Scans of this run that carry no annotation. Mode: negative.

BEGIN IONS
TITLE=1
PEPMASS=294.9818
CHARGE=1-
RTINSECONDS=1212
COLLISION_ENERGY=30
51.019 256
112.985 282
113.148 244
144.133 287
158.978 274
173.001 266
192.867 244
213.027 363
230.986 999
289.287 271
END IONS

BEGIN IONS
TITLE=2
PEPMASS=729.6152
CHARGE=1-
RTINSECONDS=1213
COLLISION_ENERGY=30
96.981 676
302.834 999
346.338 649
402.087 748
692.693 661
END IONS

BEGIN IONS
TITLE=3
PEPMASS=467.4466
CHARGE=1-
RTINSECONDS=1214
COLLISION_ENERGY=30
79.929 320
102.118 375
117.072 376
211.163 692
211.170 462
211.186 420
293.004 311
297.098 318
302.834 595
342.081 326
434.836 361
467.446 999
END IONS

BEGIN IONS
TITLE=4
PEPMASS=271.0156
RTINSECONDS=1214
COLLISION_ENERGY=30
52.584 85
53.697 82
57.100 75
57.787 79
62.080 116
62.317 80
64.423 85
68.995 132
78.475 77
112.984 999
159.562 82
166.366 95
184.240 85
END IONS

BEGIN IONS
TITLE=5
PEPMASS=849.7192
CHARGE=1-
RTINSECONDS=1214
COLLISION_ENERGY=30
61.953 793
84.931 585
86.103 770
240.139 750
270.037 626
302.832 999
351.825 748
501.511 679
639.428 860
652.419 730
END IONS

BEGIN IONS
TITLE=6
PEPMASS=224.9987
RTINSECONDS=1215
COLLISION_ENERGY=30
67.899 141
91.998 166
111.005 999
178.787 180
181.008 259
224.998 492
END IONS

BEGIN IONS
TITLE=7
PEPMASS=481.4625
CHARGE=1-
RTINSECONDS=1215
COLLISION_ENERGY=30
66.932 513
115.143 548
169.192 651
211.064 874
211.070 893
302.830 999
END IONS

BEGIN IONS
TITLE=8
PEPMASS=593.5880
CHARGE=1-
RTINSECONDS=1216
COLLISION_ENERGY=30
53.972 811
55.018 999
59.013 886
64.005 761
71.886 841
112.128 785
204.109 934
321.892 972
373.003 852
480.660 897
END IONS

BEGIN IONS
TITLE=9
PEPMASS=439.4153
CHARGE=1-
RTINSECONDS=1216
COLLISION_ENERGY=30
127.831 167
131.113 163
206.952 202
275.990 210
302.831 999
395.390 221
430.936 228
439.417 378
END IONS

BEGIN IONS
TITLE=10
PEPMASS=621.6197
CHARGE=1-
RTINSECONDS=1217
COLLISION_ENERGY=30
73.983 429
90.036 423
129.980 439
137.880 396
153.055 524
192.150 419
302.837 719
621.619 999
END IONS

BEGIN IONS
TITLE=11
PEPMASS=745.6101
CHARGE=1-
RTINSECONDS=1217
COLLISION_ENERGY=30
88.951 388
184.091 463
302.827 999
302.852 472
356.208 451
518.409 432
595.671 428
611.768 448
END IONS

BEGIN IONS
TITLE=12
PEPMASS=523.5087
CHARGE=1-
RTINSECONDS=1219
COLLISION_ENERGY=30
64.053 457
105.136 448
168.848 414
209.759 473
210.826 610
210.850 988
261.328 401
302.828 999
380.124 526
430.084 449
452.220 550
458.007 482
490.447 449
END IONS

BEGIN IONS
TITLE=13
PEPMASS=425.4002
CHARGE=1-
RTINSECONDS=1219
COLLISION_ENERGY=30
59.013 550
118.052 450
232.879 516
274.285 531
288.693 556
376.805 515
385.190 540
388.883 497
406.002 481
413.123 544
425.399 999
END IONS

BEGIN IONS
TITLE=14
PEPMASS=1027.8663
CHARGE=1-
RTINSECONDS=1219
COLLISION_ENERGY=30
82.110 200
132.008 205
165.030 204
196.047 207
212.115 226
272.960 215
302.822 999
302.843 451
493.220 285
663.151 227
704.251 420
END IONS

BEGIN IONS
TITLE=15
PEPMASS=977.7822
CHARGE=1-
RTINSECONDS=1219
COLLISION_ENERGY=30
125.125 853
176.995 807
181.973 834
302.836 999
885.412 999
END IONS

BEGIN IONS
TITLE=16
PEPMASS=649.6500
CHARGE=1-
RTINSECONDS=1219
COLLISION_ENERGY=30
61.915 295
62.038 372
248.284 271
302.831 999
315.846 307
447.676 281
458.033 282
633.057 283
END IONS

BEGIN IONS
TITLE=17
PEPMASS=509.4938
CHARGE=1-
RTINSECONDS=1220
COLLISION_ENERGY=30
59.013 106
139.143 83
209.844 87
210.792 999
210.805 215
245.811 90
302.833 297
END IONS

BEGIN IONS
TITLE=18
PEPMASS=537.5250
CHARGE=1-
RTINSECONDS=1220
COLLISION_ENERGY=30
142.927 586
201.981 713
212.928 655
269.333 613
302.831 999
333.797 580
465.650 561
END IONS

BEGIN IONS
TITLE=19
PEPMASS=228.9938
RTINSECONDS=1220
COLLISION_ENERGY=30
58.942 57
62.050 73
68.995 116
112.984 999
147.051 63
182.988 421
196.916 77
END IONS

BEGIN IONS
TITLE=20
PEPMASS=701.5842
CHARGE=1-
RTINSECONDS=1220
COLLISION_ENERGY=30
68.016 592
79.092 627
159.880 645
241.754 659
302.825 999
350.772 716
417.681 576
420.484 722
450.276 619
590.615 657
END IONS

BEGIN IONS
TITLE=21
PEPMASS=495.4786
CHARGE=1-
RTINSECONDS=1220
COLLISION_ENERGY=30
74.949 413
95.104 497
175.140 392
177.039 427
201.814 437
290.360 456
302.821 450
302.837 999
392.954 407
476.223 540
495.479 716
END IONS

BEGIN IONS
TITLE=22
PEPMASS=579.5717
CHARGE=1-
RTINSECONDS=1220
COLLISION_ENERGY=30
62.896 655
72.078 588
97.031 734
104.041 743
125.969 740
156.830 741
302.828 999
438.178 729
END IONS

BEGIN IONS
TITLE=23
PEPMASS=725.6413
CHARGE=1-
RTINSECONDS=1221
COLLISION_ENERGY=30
51.910 420
54.017 478
57.949 418
89.034 444
89.119 430
154.071 424
157.123 441
302.838 999
612.818 477
END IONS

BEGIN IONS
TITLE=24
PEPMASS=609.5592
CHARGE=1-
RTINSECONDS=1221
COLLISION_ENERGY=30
62.020 791
91.021 911
91.881 799
92.882 691
98.118 799
245.759 771
276.211 811
302.004 781
312.370 744
334.761 826
336.727 738
347.018 777
351.337 844
370.950 939
378.279 795
451.177 999
END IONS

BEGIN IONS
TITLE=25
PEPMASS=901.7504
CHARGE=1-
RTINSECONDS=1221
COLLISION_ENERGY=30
130.854 252
131.996 245
211.262 999
274.953 224
302.828 753
594.397 264
638.867 288
702.060 268
875.673 335
END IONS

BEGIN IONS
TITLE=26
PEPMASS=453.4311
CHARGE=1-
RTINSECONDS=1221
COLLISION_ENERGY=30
59.013 195
62.017 122
67.898 115
90.890 110
142.868 103
176.038 115
210.837 999
210.850 202
243.968 122
256.186 112
302.826 334
336.925 133
350.989 137
453.432 255
END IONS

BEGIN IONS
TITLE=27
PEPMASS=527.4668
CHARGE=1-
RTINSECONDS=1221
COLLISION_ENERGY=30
98.033 705
234.024 650
244.083 766
245.722 886
245.746 739
302.829 999
341.965 738
365.042 731
445.210 774
527.462 865
END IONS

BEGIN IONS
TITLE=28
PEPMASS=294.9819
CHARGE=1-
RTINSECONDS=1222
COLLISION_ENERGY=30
93.926 228
112.984 233
113.122 274
139.114 220
140.959 237
160.170 210
213.033 256
230.986 999
285.715 233
END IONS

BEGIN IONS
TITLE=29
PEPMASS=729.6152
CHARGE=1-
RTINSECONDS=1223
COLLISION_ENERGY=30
68.016 407
69.954 443
72.952 460
99.042 386
100.943 415
108.897 468
160.013 412
217.237 438
254.912 384
302.837 999
364.713 427
394.039 437
END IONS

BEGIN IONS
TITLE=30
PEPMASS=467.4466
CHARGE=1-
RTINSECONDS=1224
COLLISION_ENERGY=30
55.005 508
148.891 525
151.983 441
211.162 999
253.797 542
287.684 603
302.833 999
399.663 587
429.492 545
432.995 601
461.934 588
467.447 832
END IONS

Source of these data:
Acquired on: Thermo Q Exactive HF-X Orbitrap
Study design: Hep3B liver cells expressing wild type or I148M mutant PNPLA3 were grown with or without oleic acid to study effects on the cellular lipidome. The design crosses genotype with oleic acid supplementation, with three biological replicates and technical injections each.
Run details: method: data-dependent MS2, negative mode; run type: pooled QC; chromatography: Reversed phase; Thermo Accucore C30 (150 x 2.1mm,2.6um); material: Hep3B Cells
Project: Hep3B PNPLA3 wild type and PNPLA3(I148M) lipidomics
